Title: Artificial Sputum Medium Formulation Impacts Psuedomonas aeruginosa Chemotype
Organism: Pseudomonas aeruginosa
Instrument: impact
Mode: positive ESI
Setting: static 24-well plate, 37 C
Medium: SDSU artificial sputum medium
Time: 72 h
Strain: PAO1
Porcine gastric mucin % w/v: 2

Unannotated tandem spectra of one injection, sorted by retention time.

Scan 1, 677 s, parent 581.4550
STRONG (50-100%)	301.2125
MEDIUM (10-50%)	260.1646	302.2166	581.4577
WEAK (0-10%)	101.0709	182.1875	286.1834	288.1926	303.2289	325.1719	523.9005	525.8996	526.8921	579.4988

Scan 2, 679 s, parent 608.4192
STRONG (50-100%)	608.4224
MEDIUM (10-50%)	525.8959
WEAK (0-10%)	125.0210	300.9123	526.8968	527.8917	528.8966	529.8942	530.8912	543.9102	544.9091	545.9100	546.9139	548.9064

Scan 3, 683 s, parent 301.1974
STRONG (50-100%)	301.1977
MEDIUM (10-50%)	240.2334
WEAK (0-10%)	174.0566	202.0825	212.0699	213.0870	253.0961	261.1613	267.1020	272.1378	286.9710

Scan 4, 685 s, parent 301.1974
STRONG (50-100%)	301.1978
MEDIUM (10-50%)	117.0730
WEAK (0-10%)	111.0422	125.0993	126.0711	141.0745	144.1367	147.0717	175.0617

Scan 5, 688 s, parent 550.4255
STRONG (50-100%)	288.1957
MEDIUM (10-50%)	268.1693	286.1812	289.1992
WEAK (0-10%)	159.0671	183.0673	215.1258	232.0616	260.1640	261.1673	269.1713	298.3426	341.1555	550.4244

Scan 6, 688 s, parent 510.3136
STRONG (50-100%)	136.0396	248.1656	510.3131
MEDIUM (10-50%)	132.0794	249.1657	398.1895	399.1967
WEAK (0-10%)	115.0224	134.0895	153.0270	211.1293	259.1202	272.1648	422.2425

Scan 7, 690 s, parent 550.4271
STRONG (50-100%)	288.1952
MEDIUM (10-50%)	260.1630	268.1642	289.1988
WEAK (0-10%)	144.1386	264.2653	269.1732	286.1779	288.2285	295.1445	314.2134	461.3719	548.3853	550.4265

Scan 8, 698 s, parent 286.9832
STRONG (50-100%)	146.0599	175.0621
MEDIUM (10-50%)	130.0656	159.0637	176.0692	183.1727	186.0558	186.0758	188.0670	189.0742	200.0729	201.0794	210.0796	258.1880

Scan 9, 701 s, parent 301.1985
STRONG (50-100%)	301.1976
MEDIUM (10-50%)	146.0593
WEAK (0-10%)	93.0705	117.0712	159.1176	255.1557	299.1781

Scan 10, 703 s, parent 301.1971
STRONG (50-100%)	301.1974
WEAK (0-10%)	121.0615	200.0690	219.1134	240.2316

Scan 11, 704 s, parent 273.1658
STRONG (50-100%)	273.1647
MEDIUM (10-50%)	175.0618	232.0634
WEAK (0-10%)	144.9948	147.0660	150.0558	167.0279	189.0765	212.0817	233.0543

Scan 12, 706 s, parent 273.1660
STRONG (50-100%)	273.1657
MEDIUM (10-50%)	144.9926	146.0582	172.0745	175.0621	232.0589
WEAK (0-10%)	119.0087	125.0904	129.0551	159.0663	174.0544	188.0673

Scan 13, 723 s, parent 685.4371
STRONG (50-100%)	685.4381
WEAK (0-10%)	123.0391	383.1403	393.2273	483.2527	580.3474

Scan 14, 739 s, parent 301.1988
STRONG (50-100%)	301.1957
MEDIUM (10-50%)	157.0863	199.0952	255.1506
WEAK (0-10%)	159.1194	213.1054

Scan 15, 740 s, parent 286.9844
STRONG (50-100%)	175.0616
MEDIUM (10-50%)	123.0110	124.0750	133.0488	146.0581	148.0685	158.0628	160.0720	176.0687	186.0555	188.0673	189.0771	210.0800	285.2065

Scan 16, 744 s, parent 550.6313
STRONG (50-100%)	288.1961	550.6293
MEDIUM (10-50%)	289.2023
WEAK (0-10%)	81.0717	123.0490	181.0817	194.0586	211.1000	223.0935	249.1530	260.1671	286.1819	307.1133	313.1757

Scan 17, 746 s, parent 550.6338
STRONG (50-100%)	288.1970	550.6307
WEAK (0-10%)	87.0466	159.0676	181.0525	235.1365	260.1622	269.1424	289.2012	298.3505	298.9584	313.1557	313.1812	329.1488

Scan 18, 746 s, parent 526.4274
STRONG (50-100%)	260.1630	288.1954
MEDIUM (10-50%)	261.1678	289.1993
WEAK (0-10%)	121.0669	123.0426	151.0802	159.0710	162.0607	260.2168	262.1685	323.1485	524.6061	526.4283

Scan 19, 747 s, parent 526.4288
STRONG (50-100%)	260.1646	288.1958
MEDIUM (10-50%)	261.1693	289.2005
WEAK (0-10%)	123.0425	162.0534	183.0603	209.0791	231.0573	273.2255	282.0867	290.2072	524.5234	526.4261

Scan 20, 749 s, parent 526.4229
STRONG (50-100%)	260.1636	288.1935
MEDIUM (10-50%)	289.1970
WEAK (0-10%)	162.0536	183.0594	193.0791	209.0756	232.0597	261.1660	261.1912	292.1578	465.2854	524.5212	526.4247

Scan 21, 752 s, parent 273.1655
STRONG (50-100%)	232.0607	273.1672
MEDIUM (10-50%)	104.9903	234.0550
WEAK (0-10%)	100.0746	134.0526	144.9933	146.9876	159.0704	191.0257	230.1453	233.0658	250.0643	258.1499

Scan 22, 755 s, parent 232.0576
STRONG (50-100%)	232.0579
MEDIUM (10-50%)	144.9904
WEAK (0-10%)	128.1037	145.0461	145.1600	146.9866	148.0856	149.0683

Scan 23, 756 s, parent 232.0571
STRONG (50-100%)	232.0577
MEDIUM (10-50%)	144.9889
WEAK (0-10%)	100.0738	109.0803	115.0730	131.0584	144.0783	145.9937	146.0542	146.0938	147.0780	173.0732	185.1055	200.1083

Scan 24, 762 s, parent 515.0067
STRONG (50-100%)	104.9918	186.9941
MEDIUM (10-50%)	268.9970
WEAK (0-10%)	105.9951	187.9977	188.9993	210.0504	270.0017

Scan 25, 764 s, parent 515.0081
STRONG (50-100%)	104.9921	186.9945
MEDIUM (10-50%)	268.9979
WEAK (0-10%)	187.9984	270.0027	271.0022

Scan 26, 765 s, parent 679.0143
STRONG (50-100%)	268.9977
MEDIUM (10-50%)	104.9922	186.9946	433.0049
WEAK (0-10%)	176.0666	210.0504	228.9840	244.9548	270.0024	271.0031	348.8935	351.0034	434.0097

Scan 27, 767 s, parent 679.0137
STRONG (50-100%)	268.9977
MEDIUM (10-50%)	104.9921	186.9946	433.0043
WEAK (0-10%)	140.0679	176.0659	187.9981	228.9838	270.0027	271.0036	351.0021	434.0099	515.0068	519.2643

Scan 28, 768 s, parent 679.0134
STRONG (50-100%)	268.9975
MEDIUM (10-50%)	104.9923	186.9940	433.0035
WEAK (0-10%)	187.9974	228.9832	244.9548	270.0013	273.9797	351.0028	434.0133

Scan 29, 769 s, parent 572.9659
STRONG (50-100%)	186.9947	244.9532	268.9971
MEDIUM (10-50%)	104.9919	162.0508	164.0304	246.9501
WEAK (0-10%)	80.9492	228.9851	249.0096	266.8905	270.0022	326.0542	328.0393
